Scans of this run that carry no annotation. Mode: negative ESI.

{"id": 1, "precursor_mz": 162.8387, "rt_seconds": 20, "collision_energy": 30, "msms": [[44.998, 1], [59.014, 2], [73.029, 1], [74.033, 1], [85.029, 1], [91.055, 2], [119.050, 2], [127.870, 1], [162.839, 100]]}

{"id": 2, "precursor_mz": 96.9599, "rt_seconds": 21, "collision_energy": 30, "msms": [[57.059, 1], [78.959, 18], [96.960, 100]]}

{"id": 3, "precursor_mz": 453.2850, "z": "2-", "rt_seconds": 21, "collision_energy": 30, "msms": [[97.530, 3], [110.167, 3], [160.841, 3], [186.542, 4], [217.860, 19], [235.872, 5], [263.866, 13], [326.163, 3], [333.809, 3], [407.279, 100], [879.651, 4]]}

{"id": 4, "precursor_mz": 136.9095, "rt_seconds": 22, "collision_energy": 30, "msms": [[62.905, 3], [90.904, 4], [92.920, 100], [93.034, 25], [136.910, 7]]}

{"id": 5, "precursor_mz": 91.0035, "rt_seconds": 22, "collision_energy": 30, "msms": [[44.998, 100]]}

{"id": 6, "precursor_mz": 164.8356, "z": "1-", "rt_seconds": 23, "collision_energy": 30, "msms": [[101.940, 3], [119.050, 3], [147.045, 12], [158.052, 3], [164.836, 100]]}

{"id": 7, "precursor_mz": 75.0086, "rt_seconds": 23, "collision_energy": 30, "msms": [[72.993, 1], [75.009, 100]]}

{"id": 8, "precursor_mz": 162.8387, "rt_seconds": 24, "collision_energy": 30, "msms": [[59.014, 3], [60.069, 1], [82.942, 1], [83.038, 1], [91.055, 3], [162.839, 100]]}

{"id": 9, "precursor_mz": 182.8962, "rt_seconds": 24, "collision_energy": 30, "msms": [[46.719, 7], [67.035, 8], [89.290, 8], [94.917, 99], [138.907, 100]]}

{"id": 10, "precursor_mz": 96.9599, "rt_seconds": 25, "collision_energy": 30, "msms": [[69.035, 1], [78.959, 17], [96.960, 100]]}

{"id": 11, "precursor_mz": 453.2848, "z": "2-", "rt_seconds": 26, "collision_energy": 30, "msms": [[110.274, 3], [145.930, 4], [161.505, 3], [170.631, 3], [173.534, 3], [217.861, 17], [235.871, 5], [263.866, 15], [296.197, 3], [307.858, 4], [407.279, 100]]}

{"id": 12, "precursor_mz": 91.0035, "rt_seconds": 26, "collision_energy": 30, "msms": [[44.998, 100]]}

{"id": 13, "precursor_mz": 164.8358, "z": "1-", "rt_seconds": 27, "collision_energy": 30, "msms": [[44.998, 4], [120.914, 3], [147.045, 13], [164.836, 100]]}

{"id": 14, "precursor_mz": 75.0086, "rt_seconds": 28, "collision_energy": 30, "msms": [[72.993, 1], [75.009, 100]]}

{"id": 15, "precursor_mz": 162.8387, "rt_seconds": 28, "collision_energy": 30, "msms": [[59.014, 2], [73.029, 1], [91.055, 2], [162.839, 100]]}

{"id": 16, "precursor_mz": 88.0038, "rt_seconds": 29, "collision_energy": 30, "msms": [[43.019, 75], [44.014, 23], [59.014, 14], [60.993, 80], [88.004, 100]]}

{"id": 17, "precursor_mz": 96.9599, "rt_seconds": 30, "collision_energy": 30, "msms": [[76.029, 1], [78.959, 18], [93.983, 1], [96.960, 100]]}

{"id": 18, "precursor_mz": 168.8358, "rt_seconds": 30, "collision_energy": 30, "msms": [[89.770, 2], [103.212, 2], [122.894, 11], [168.836, 100]]}

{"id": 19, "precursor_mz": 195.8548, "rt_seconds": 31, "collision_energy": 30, "msms": [[48.981, 2], [61.988, 100], [104.929, 3], [121.905, 2], [160.842, 45], [195.854, 11]]}

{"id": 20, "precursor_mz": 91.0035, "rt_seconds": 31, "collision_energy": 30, "msms": [[44.998, 100]]}

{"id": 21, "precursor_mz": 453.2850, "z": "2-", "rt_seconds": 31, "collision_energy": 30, "msms": [[158.979, 9], [165.982, 4], [217.861, 7], [235.870, 4], [263.867, 6], [317.520, 4], [365.922, 4], [407.279, 100], [407.347, 5]]}

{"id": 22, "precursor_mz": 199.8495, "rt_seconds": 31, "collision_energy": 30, "msms": [[55.980, 3], [61.988, 100], [98.956, 3], [99.957, 3], [109.904, 7], [110.943, 4], [114.951, 3], [125.899, 7], [137.899, 7], [142.946, 7], [143.946, 7], [154.946, 3], [155.109, 3], [155.897, 10], [156.103, 4], [162.839, 6], [164.836, 8], [170.942, 3], [171.941, 5], [199.849, 13]]}

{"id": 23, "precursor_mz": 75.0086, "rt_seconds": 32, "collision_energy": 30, "msms": [[72.993, 2], [75.009, 100]]}

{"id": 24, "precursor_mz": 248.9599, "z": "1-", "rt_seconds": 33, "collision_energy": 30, "msms": [[112.985, 100]]}

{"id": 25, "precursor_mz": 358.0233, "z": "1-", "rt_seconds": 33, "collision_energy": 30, "msms": [[112.985, 3], [154.062, 100], [176.044, 19], [222.050, 12], [244.031, 30]]}

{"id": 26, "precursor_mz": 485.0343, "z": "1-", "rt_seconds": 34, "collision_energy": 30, "msms": [[112.985, 100], [145.098, 17], [180.973, 11], [213.085, 81], [248.960, 3], [281.073, 4]]}

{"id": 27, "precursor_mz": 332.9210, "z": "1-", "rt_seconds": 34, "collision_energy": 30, "msms": [[112.985, 100], [180.973, 3]]}

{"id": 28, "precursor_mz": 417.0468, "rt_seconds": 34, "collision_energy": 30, "msms": [[112.985, 100], [145.098, 26], [180.973, 5], [213.085, 78]]}

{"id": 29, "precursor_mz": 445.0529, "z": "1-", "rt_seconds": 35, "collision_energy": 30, "msms": [[104.954, 1], [112.985, 100], [173.104, 32], [180.973, 4], [241.091, 29]]}

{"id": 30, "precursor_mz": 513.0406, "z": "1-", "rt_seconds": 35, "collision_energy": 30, "msms": [[104.035, 2], [112.985, 100], [113.989, 2], [154.062, 1], [172.022, 8], [173.026, 5], [173.104, 16], [180.973, 10], [241.011, 1], [241.091, 21], [248.960, 1], [260.998, 1]]}

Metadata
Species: Mus musculus
Acquired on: Thermo Orbitrap Exploris 120
Preparation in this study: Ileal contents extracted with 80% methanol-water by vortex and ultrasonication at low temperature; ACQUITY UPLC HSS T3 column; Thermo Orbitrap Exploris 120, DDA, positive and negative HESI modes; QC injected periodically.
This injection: treatment: sodium fluoride (gavage); extract: 80% methanol-water; strain: C57BL/6J; dose: 12 mg/kg; material: ileal contents; time: 8 weeks
Project: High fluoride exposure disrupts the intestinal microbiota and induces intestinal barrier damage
